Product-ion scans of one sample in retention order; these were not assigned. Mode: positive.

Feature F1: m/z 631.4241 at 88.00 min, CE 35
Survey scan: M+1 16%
Product m/z,rel. int. [%]
317.2894,4
335.0833,12
473.7851,2
585.4775,3
595.2746,65
599.4485,3
612.7125,23
613.3958,100

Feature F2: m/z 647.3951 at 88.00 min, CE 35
Product m/z,rel. int. [%]
213.2163,7
236.1017,8
297.0278,12
332.9160,15
340.2805,6
351.2344,13
386.7692,6
399.2468,6
408.6735,5
418.9915,6
429.4694,8
431.5054,7
441.3386,11
445.4406,10
461.2463,11
479.4561,7
481.3024,8
503.3757,7
505.3208,8
507.7650,7
526.4174,7
547.1436,7
559.5205,7
571.7161,11
573.6431,7
589.6854,7
591.2878,8
597.2785,7
600.8988,27
601.5921,8
603.5134,18
610.5684,30
611.3652,54
615.1868,17
628.6750,100
629.4106,92

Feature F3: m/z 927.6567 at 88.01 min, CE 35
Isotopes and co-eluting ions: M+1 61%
Product m/z,rel. int. [%]
307.3025,12
417.4775,6
472.8504,11
565.7795,7
575.6691,10
582.4979,6
593.5430,8
595.3652,8
597.2568,9
601.7699,9
612.0859,6
616.6897,11
633.2891,6
685.7311,12
693.4985,6
703.6063,10
727.3420,8
756.3126,7
762.5147,7
763.7656,7
773.7082,9
783.4368,6
787.4183,16
813.9785,6
849.5789,8
852.0308,6
865.8491,18
873.1526,9
880.5334,6
881.3388,19
882.9637,6
886.0912,14
891.4399,16
907.1294,9
909.3663,100
910.4441,12

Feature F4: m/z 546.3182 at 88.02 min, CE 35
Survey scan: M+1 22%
Product m/z,rel. int. [%]
319.2919,3
351.4271,2
387.2863,3
405.3751,100
448.5345,3
503.4000,3
528.2345,15

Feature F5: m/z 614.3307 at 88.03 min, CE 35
Product m/z,rel. int. [%]
317.2885,11
327.3915,9
335.2966,9
336.1218,8
337.1256,7
338.1496,5
389.0679,6
423.1815,6
442.4315,5
461.4213,6
482.5076,6
500.6757,5
503.4501,8
509.6090,5
511.4751,6
515.2418,10
517.7451,5
521.4804,12
524.0864,5
527.4702,7
539.4818,5
540.6771,5
541.4702,6
554.2691,6
556.3447,5
557.7132,6
568.2175,7
570.3724,11
571.1522,6
577.5043,14
579.5125,6
581.7722,8
583.1098,14
595.4442,100
596.4207,56
597.3791,9

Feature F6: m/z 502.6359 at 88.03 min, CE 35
Product m/z,rel. int. [%]
215.2391,7
261.0551,9
265.2069,7
275.2987,12
323.2757,9
328.2812,8
329.3911,9
331.1175,11
347.0740,11
351.3391,9
373.9726,9
391.3261,7
393.1360,9
401.4453,8
405.2765,10
408.2728,8
409.9361,11
412.3764,12
424.8709,10
434.9654,18
442.2450,9
443.1236,10
445.2817,8
452.7912,9
453.4423,7
458.2744,10
460.7992,16
461.4097,8
466.6599,17
467.3488,7
474.2138,14
475.1078,7
484.3062,78
485.3834,100
487.3088,9
493.2824,9

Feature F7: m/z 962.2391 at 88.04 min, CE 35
Product m/z,rel. int. [%]
391.2268,23
401.3997,17
449.4880,18
470.6550,26
532.6876,32
573.5921,14
595.0427,28
599.9169,38
603.2100,24
607.2913,23
637.0443,14
645.9267,16
659.6034,16
674.6476,26
709.4623,15
727.4717,28
746.4891,20
754.6307,14
768.3749,38
769.0595,15
787.4899,16
793.6669,15
799.4030,83
803.4853,30
819.4910,22
826.2068,25
843.4754,24
864.9666,23
866.2945,20
873.3781,25
875.5215,23
917.7972,16
925.4542,39
938.9857,29
943.5993,100
944.5403,46

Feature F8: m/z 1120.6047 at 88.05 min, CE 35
Product m/z,rel. int. [%]
323.1080,20
439.4686,15
547.1169,16
559.6375,34
575.6786,10
611.7112,12
689.3083,15
721.3817,12
774.0599,14
823.7057,11
841.4875,44
858.2478,17
862.5140,14
878.4116,56
890.1976,40
901.5624,11
911.8907,13
949.6920,8
973.5400,23
990.8647,23
1007.8065,8
1020.5907,8
1023.4285,9
1024.4464,21
1034.6772,12
1048.0516,25
1058.8893,19
1060.0093,12
1061.5853,16
1074.7928,4
1088.5864,39
1093.6052,10
1102.0999,100
1102.7476,19

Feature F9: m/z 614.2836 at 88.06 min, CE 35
Product m/z,rel. int. [%]
309.3197,9
317.1857,8
329.3157,5
333.3481,4
334.3879,5
425.3918,5
426.4788,6
427.7437,6
449.5086,7
469.4420,5
481.4255,6
499.5027,5
503.3820,4
507.2120,7
509.5753,7
521.3084,5
527.4255,4
529.5250,6
531.4654,5
539.4684,9
553.1534,5
554.4684,6
555.4297,5
559.3453,7
565.2664,6
567.4540,8
568.5880,9
570.4207,4
577.4326,8
578.4853,12
582.3078,8
585.4191,6
595.3245,100
596.3854,52
597.4280,15
605.0870,5

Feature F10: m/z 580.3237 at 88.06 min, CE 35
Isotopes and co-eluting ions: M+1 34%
Product m/z,rel. int. [%]
213.1617,5
225.2585,3
269.2500,25
287.2027,73
312.2762,39
331.2811,2
341.2559,100
349.3201,2
392.2897,22
395.2883,2
410.1785,81
427.3735,2
437.8752,6
439.4260,33
446.3657,6
464.2712,22
482.2636,36
491.5448,3
495.4200,2
505.7264,3
521.4760,3
529.6507,2
534.0716,3
535.3782,3
537.3421,4
551.9717,3
561.4990,30
562.4741,22
563.4910,3

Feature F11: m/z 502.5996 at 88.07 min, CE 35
Product m/z,rel. int. [%]
205.0968,11
209.1265,7
215.2046,5
222.0219,5
277.0430,5
288.2382,5
291.3143,5
294.3221,9
317.2429,18
322.2789,7
335.2637,11
345.2820,8
361.2133,9
367.2670,10
371.1753,4
379.3143,10
397.3317,7
401.8731,5
403.3379,6
404.4394,5
405.3659,14
410.2707,13
419.8893,7
428.4550,4
431.2774,16
441.4141,10
448.1149,9
449.0750,7
451.6530,9
453.1121,6
457.5382,10
459.1601,13
466.7633,9
471.2076,5
484.3475,100
485.2956,66

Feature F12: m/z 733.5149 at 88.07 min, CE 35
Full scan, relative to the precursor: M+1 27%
Product m/z,rel. int. [%]
221.1252,20
235.0784,16
253.0529,8
260.8104,11
286.2491,7
291.3006,6
325.2926,24
335.2688,8
339.2091,11
353.2143,31
363.3500,8
365.3011,11
381.2906,7
391.3274,7
455.3676,21
465.1915,7
491.3028,9
507.4647,7
513.4618,10
519.4875,66
523.4705,6
525.4172,17
573.4728,12
575.6254,12
591.6089,8
599.6580,17
641.5500,22
655.4936,7
673.3764,7
687.3264,9
697.5920,12
714.6495,17
715.5668,100
716.3610,10
717.9747,10
724.4999,7

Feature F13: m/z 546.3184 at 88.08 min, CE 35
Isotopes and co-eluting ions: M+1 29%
Product m/z,rel. int. [%]
210.0933,2
319.3059,3
320.2177,3
337.2863,4
351.3378,2
380.1219,2
381.3403,2
405.3762,100
406.4028,77
448.3851,4
449.4746,3
485.3942,2
503.3380,4
504.3332,2
528.3748,22
529.3399,17

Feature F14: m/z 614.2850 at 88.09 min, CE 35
Product m/z,rel. int. [%]
215.0784,6
269.1180,7
295.0327,11
307.2092,5
318.7576,5
325.7015,12
331.1415,5
333.3248,6
334.1229,11
335.3537,6
351.3855,5
361.4219,6
377.4331,6
399.3093,6
400.4271,7
411.2446,5
421.6642,6
428.3691,6
431.1799,6
468.5583,6
478.9760,7
510.6227,7
539.3965,11
541.4944,6
542.5117,8
553.4865,6
567.3345,10
569.5732,5
570.5052,10
577.9389,7
579.0200,11
583.3502,8
586.4391,5
595.3901,100
596.4681,62
597.4854,8

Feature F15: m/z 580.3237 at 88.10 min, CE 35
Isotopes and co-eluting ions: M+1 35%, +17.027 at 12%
Product m/z,rel. int. [%]
213.1862,4
225.1542,2
269.2418,26
287.1828,76
312.2135,37
341.3218,100
349.3403,2
392.2015,22
407.4445,3
410.2681,62
416.9091,2
439.2676,28
446.4664,4
464.2442,14
482.1809,29
505.4152,3
521.4412,3
549.0966,4
549.8572,2
551.4932,2
561.4239,12
562.5550,12

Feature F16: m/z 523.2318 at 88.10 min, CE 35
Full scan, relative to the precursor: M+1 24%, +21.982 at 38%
Product m/z,rel. int. [%]
177.1409,37
179.1976,11
184.1088,6
229.2076,6
239.1147,6
267.2634,8
269.1234,8
271.1214,5
293.3594,7
310.7513,6
311.3809,9
329.2662,12
338.2610,6
340.7242,6
343.3282,5
351.1454,16
357.3993,16
387.3508,7
389.2903,5
390.3449,8
391.4252,9
393.3333,7
421.6625,6
423.4951,8
434.7384,5
447.2045,9
463.4942,12
464.8784,12
465.6649,6
477.3210,7
479.4276,9
491.4874,8
494.5441,5
504.4234,61
505.4347,100
513.9711,6

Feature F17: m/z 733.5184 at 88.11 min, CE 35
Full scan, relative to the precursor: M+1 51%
Product m/z,rel. int. [%]
235.0672,11
241.2050,10
247.2090,11
249.1068,12
259.2253,12
289.3243,9
291.1740,14
299.2034,10
305.2886,10
325.2313,20
349.3617,10
353.3843,33
365.3134,10
381.3434,19
383.3943,26
388.9562,8
391.3515,8
421.2935,8
455.3160,11
491.4099,12
492.9198,9
513.6024,30
519.3977,80
520.3619,16
521.5314,10
525.3655,16
535.0131,8
561.4858,12
599.5405,38
603.5615,9
607.3196,12
641.5912,27
657.5466,8
697.5051,22
714.6348,12
715.5977,100

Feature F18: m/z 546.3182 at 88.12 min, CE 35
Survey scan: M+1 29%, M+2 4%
Product m/z,rel. int. [%]
210.0829,3
289.3192,3
319.1600,4
320.2917,3
337.2449,3
338.4059,3
351.3494,3
380.2697,4
381.2611,3
388.3798,4
405.3600,100
406.4184,98
448.4233,5
449.4752,4
503.2767,3
504.4146,4
528.3998,23
529.3666,16

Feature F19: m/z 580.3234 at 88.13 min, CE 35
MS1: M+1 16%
Product m/z,rel. int. [%]
213.0862,6
267.1895,3
269.2404,35
287.2057,83
312.3331,35
341.2504,100
349.3252,2
392.3304,21
409.7106,12
410.3495,65
439.3771,32
446.3472,8
464.1642,18
467.3030,2
482.2715,28
521.3107,2
561.5373,16
562.4235,14
563.2330,3

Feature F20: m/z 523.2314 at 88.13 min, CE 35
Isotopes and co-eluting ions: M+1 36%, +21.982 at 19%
Product m/z,rel. int. [%]
177.0190,88
178.9326,8
194.9866,8
218.8688,11
225.1245,10
229.1605,14
237.1956,11
252.9807,15
283.2927,8
287.1421,11
297.0428,9
311.1898,22
329.2028,13
337.3159,17
338.3906,12
349.2676,8
351.3679,10
357.3378,14
389.2845,10
399.3425,7
413.3472,16
435.3231,13
449.3931,8
463.2131,22
464.1984,13
465.4291,12
466.8362,9
476.3821,10
477.3468,9
479.3359,10
493.1808,12
495.0782,17
496.4236,9
504.5757,75
505.4146,100
513.2008,11

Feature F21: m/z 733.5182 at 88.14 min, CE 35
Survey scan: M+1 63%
Product m/z,rel. int. [%]
207.1984,9
211.2630,16
221.1679,38
235.2051,11
251.0962,14
261.1330,11
265.0738,12
274.1597,12
275.2850,17
287.1217,11
317.2094,11
319.0865,11
325.2487,22
327.3377,23
339.2280,9
351.2614,13
353.3400,53
365.4178,16
381.3524,31
383.2712,43
437.3983,18
455.2662,16
499.4203,10
507.5809,32
513.4724,23
519.4434,50
525.5924,13
553.6462,11
599.5777,49
607.4664,12
641.6312,37
653.3595,9
686.9395,9
697.5688,17
715.5650,100
716.3904,12

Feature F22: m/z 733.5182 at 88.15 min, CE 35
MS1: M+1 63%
Product m/z,rel. int. [%]
221.1128,39
232.9807,10
273.3334,14
291.3214,24
303.2612,13
325.2091,36
326.7593,14
349.3920,19
352.3517,10
353.3389,47
354.3316,11
381.2961,18
383.3605,14
384.3205,17
405.4749,10
434.2022,9
477.3359,16
507.5392,14
513.4557,20
519.4095,17
520.4722,9
525.3834,27
559.8267,9
568.4252,12
581.4183,17
593.7334,10
599.6716,19
600.3580,10
623.6564,21
624.5710,12
641.5551,30
642.6462,9
679.7429,14
698.6142,21
715.6556,73
716.5004,100

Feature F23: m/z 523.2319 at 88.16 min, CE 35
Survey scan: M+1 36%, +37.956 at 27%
Product m/z,rel. int. [%]
177.0276,60
178.9570,10
184.0848,7
191.0726,8
213.1786,9
239.1674,11
240.9857,7
251.3031,6
267.0719,12
269.2056,14
295.1809,10
298.3580,9
299.1415,8
306.3403,6
309.2840,7
311.2161,20
329.3099,24
335.0350,8
338.3507,15
349.3142,6
351.3465,7
357.3244,14
363.2122,6
387.2789,8
418.7180,6
421.7105,7
423.3997,6
449.1698,9
461.3829,10
463.2670,25
465.3776,9
467.4016,25
487.1983,9
494.4514,7
504.3457,74
505.2796,100

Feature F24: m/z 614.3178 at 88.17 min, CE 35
Product m/z,rel. int. [%]
283.2650,5
308.3529,7
309.2734,5
336.2299,4
339.2474,5
343.2748,4
353.3653,6
357.2976,9
365.3785,4
366.1865,5
373.3174,4
394.2576,5
411.3486,6
419.3222,5
426.2983,7
430.3307,7
443.2037,7
466.8661,7
469.9451,4
483.3751,5
520.7638,7
525.6397,9
540.5258,5
549.1880,7
553.4650,13
555.4976,7
565.4048,6
568.1257,10
570.5210,10
577.3826,9
578.4341,10
579.3764,6
583.4894,9
595.4539,100
596.3399,53
597.4207,9

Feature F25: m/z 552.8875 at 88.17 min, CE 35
Product m/z,rel. int. [%]
269.2752,5
294.1873,4
411.3510,100
412.4015,7
465.3719,4
493.4959,3
503.4247,2
507.4075,3
534.3630,15
535.3307,15

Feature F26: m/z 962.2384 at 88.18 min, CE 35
Product m/z,rel. int. [%]
334.3419,13
403.4187,15
439.4044,22
525.3666,10
538.5913,10
558.3552,10
607.2535,18
651.6862,22
659.4645,10
664.7220,24
669.4053,13
680.3232,18
685.5724,14
691.8314,18
717.5683,13
739.3286,14
747.3798,34
755.6953,14
775.6395,9
796.8356,25
798.6808,10
803.5731,18
804.2994,10
810.7153,13
826.7054,15
831.2343,16
836.6360,13
886.6357,16
888.6677,12
903.0729,12
910.9630,28
912.4182,12
914.9565,28
915.6788,23
943.5065,100
944.6668,32

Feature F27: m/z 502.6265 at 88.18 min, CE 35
Product m/z,rel. int. [%]
211.1008,11
212.9804,7
231.0638,7
270.2673,8
275.1549,7
291.2519,10
317.3515,7
318.1196,10
319.3538,8
320.3574,7
334.1379,18
335.1031,7
353.2666,7
355.3399,7
361.2874,12
363.9394,9
370.8948,9
372.2851,8
373.2065,8
374.8688,9
379.1367,9
384.4282,9
397.4752,17
414.1393,8
421.3702,9
430.4661,7
442.5044,16
453.4893,16
456.2482,12
458.3813,10
460.5626,7
466.4190,16
467.4180,26
484.3669,92
485.3930,100
494.0222,12

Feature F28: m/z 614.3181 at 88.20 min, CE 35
Product m/z,rel. int. [%]
221.0699,6
291.1150,6
310.2425,5
315.3557,7
317.0939,13
320.2512,9
323.2131,10
335.2469,6
359.2211,7
367.3149,9
425.3633,8
431.0417,11
437.2959,9
455.5085,6
479.0515,6
480.4998,6
483.3441,9
507.2438,6
521.5208,6
523.4124,10
535.7833,7
550.4230,8
553.5182,9
555.2789,9
567.3471,16
569.5109,7
570.4871,6
577.5712,29
578.3307,16
579.5498,7
582.5096,6
583.3759,12
585.6261,12
587.5246,6
595.4023,100
596.4196,79

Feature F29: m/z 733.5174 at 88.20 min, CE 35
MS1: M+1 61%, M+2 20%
Product m/z,rel. int. [%]
220.9772,35
229.1480,11
233.1115,17
235.2439,18
263.0044,13
267.2979,11
273.0060,14
287.2864,22
289.3226,14
291.2060,16
299.2480,11
300.3276,13
325.2509,52
327.2221,12
353.3033,30
354.2973,16
363.2596,16
365.2983,18
381.3983,24
383.4227,26
421.9466,16
478.4822,15
502.5344,11
507.3228,19
508.4047,22
514.5852,11
525.4006,16
526.4694,14
535.4203,14
593.5976,23
600.3846,24
641.5296,27
642.6732,29
697.7911,17
715.6437,57
716.5840,100

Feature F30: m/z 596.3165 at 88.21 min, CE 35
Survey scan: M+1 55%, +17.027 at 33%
Product m/z,rel. int. [%]
213.2370,7
269.2805,8
287.1805,31
301.1921,7
302.1639,13
311.7440,5
357.3376,32
363.3699,6
392.2264,7
407.1543,4
410.1888,15
439.1684,6
440.2628,5
455.3862,100
458.7219,4
465.2545,4
474.2993,4
480.1570,7
498.3510,5
503.4647,6
509.4766,4
529.3804,4
535.3211,11
536.2040,6
537.3947,4
541.6857,4
549.3638,5
550.6823,6
551.2885,5
553.3262,5
559.2815,4
561.5305,4
567.8906,4
577.5157,30
578.4393,43
579.3594,9

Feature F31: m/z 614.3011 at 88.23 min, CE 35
Product m/z,rel. int. [%]
289.0056,9
315.3917,8
335.3270,19
343.9968,8
359.2532,7
361.4370,9
371.2587,7
379.2775,7
417.3771,7
433.4102,9
458.0859,8
461.1633,7
479.4563,11
504.7393,8
510.4103,11
516.2682,8
539.5010,8
541.7105,11
547.4863,8
551.4897,10
553.3741,7
554.4755,13
555.4857,14
565.6284,10
567.5152,19
568.3259,8
569.6123,12
570.6325,9
577.3458,34
578.0800,9
579.3748,7
582.7889,15
583.9091,9
595.5037,100
596.4956,62
597.4240,17

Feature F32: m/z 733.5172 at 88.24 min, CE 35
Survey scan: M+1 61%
Product m/z,rel. int. [%]
221.0943,51
222.2319,17
227.0535,16
235.2331,15
261.2776,15
286.7565,31
291.3029,16
307.0526,18
325.2587,62
327.3280,14
335.3422,13
354.6994,14
363.3758,18
365.2689,18
381.4427,33
382.4379,13
383.3955,22
384.3228,14
387.0955,13
421.3025,18
423.3511,13
492.5184,13
513.6619,17
520.3278,14
525.4795,27
526.3897,18
581.4220,22
593.6708,13
599.4457,22
600.4979,44
623.3830,16
641.5759,59
642.5881,31
697.3663,20
715.6827,100
716.5302,86

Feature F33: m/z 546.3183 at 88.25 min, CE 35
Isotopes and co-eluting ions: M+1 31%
Product m/z,rel. int. [%]
405.3746,7
406.4002,30
407.3830,100
529.4302,8
530.3455,9

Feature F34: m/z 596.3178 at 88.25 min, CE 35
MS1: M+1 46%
Product m/z,rel. int. [%]
269.2160,10
282.8433,7
287.2018,20
294.2349,4
302.2160,10
342.3564,4
357.3100,23
367.2106,4
392.3153,11
395.4831,6
410.3077,10
413.4253,6
424.3640,6
437.2350,8
454.3867,4
455.2723,100
464.2479,5
480.4196,7
495.4459,4
497.5208,6
498.3968,6
529.6526,4
534.9550,4
535.5552,7
544.1589,4
547.4616,5
549.5073,6
551.3876,6
560.4616,5
561.1853,4
568.4108,5
569.6137,10
577.4794,49
578.5557,31
579.5776,4
587.2237,4

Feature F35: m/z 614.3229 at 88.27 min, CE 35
Product m/z,rel. int. [%]
251.1750,7
288.8964,5
313.0169,5
319.3317,7
323.0641,5
331.3647,7
335.2714,8
359.2800,7
369.3353,8
389.6825,7
396.3253,8
398.9268,5
406.2676,8
412.6627,6
418.6667,6
425.3884,8
431.4602,5
462.7812,6
467.6934,5
480.3276,5
501.9334,5
513.5284,7
521.2081,13
535.0319,9
542.4639,6
554.4001,9
555.4620,12
565.5219,8
568.3769,5
577.5670,12
578.4437,6
583.8958,11
591.2458,5
595.4868,100
596.5290,56
597.3969,13

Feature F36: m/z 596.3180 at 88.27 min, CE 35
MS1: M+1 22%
Product m/z,rel. int. [%]
239.0171,4
269.1652,13
282.3122,4
283.3522,4
287.2451,17
302.0697,5
312.2925,8
357.3695,22
362.3052,4
380.3013,4
397.2625,4
410.2091,8
412.2457,4
431.3698,4
455.3275,100
479.3221,4
497.4493,7
498.3842,4
521.0938,4
523.6706,5
524.6314,4
533.1552,4
535.3569,11
537.6345,11
539.5522,4
549.9443,8
552.5389,4
553.4343,5
559.7095,9
560.6615,6
564.7357,5
567.3948,5
568.3185,4
577.5890,24
578.5416,31
579.5988,5

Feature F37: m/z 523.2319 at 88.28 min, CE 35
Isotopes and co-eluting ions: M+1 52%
Product m/z,rel. int. [%]
177.0666,51
178.1620,14
179.0438,11
205.0167,8
223.1042,11
275.1918,8
277.0840,15
285.2157,8
287.1913,8
293.1469,13
312.3580,16
313.2590,9
332.3474,14
340.2526,8
349.2171,8
350.1439,8
420.4514,8
421.4228,17
423.2545,19
439.4335,9
449.3745,10
461.3177,9
463.0438,8
463.7722,8
464.3828,15
465.2222,22
466.5373,15
478.1453,12
479.1210,11
487.4642,10
488.8469,15
491.3401,9
493.3934,28
505.5720,100
506.3422,53
507.3942,34

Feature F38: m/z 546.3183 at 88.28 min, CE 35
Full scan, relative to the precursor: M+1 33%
Product m/z,rel. int. [%]
405.3134,6
406.3893,32
407.3884,100
505.3866,2
529.3661,9
530.3931,9

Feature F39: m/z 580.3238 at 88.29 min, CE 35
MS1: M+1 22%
Product m/z,rel. int. [%]
213.0313,6
267.1997,6
269.2573,20
270.2455,18
287.2415,100
288.2936,25
312.2834,25
313.3347,15
341.2144,75
342.3875,37
349.0428,8
353.3882,6
392.1797,22
393.2969,10
410.1553,64
411.3040,32
417.2678,6
431.3041,23
439.3656,43
440.3959,26
446.3225,6
464.2287,9
465.1924,11
476.5279,8
482.1473,31
483.2301,21
489.1727,7
507.2628,7
521.3601,10
523.4415,7
534.9820,7
537.3073,24
544.9333,6
562.4731,18
563.3211,42
564.4488,6

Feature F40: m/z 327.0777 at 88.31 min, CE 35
Product m/z,rel. int. [%]
97.1134,2
111.1122,2
128.9926,3
143.1024,5
153.0082,7
155.0360,3
169.1273,3
171.0417,4
185.1379,3
198.9791,3
213.1693,7
214.9974,29
227.1425,5
228.1409,7
229.2168,12
233.0148,27
249.2259,9
251.1594,7
253.1472,3
270.2964,2
281.1894,5
291.1849,9
309.1970,100

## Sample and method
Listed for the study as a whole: Petroselinum crispum, blank sample
MS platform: LTQ-FT (Thermo Fisher Scientific)
This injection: cultivar: Paramount; tissue: shoot; treatment: cultivation shelf grown
Title: LC-MS analysis of parsley
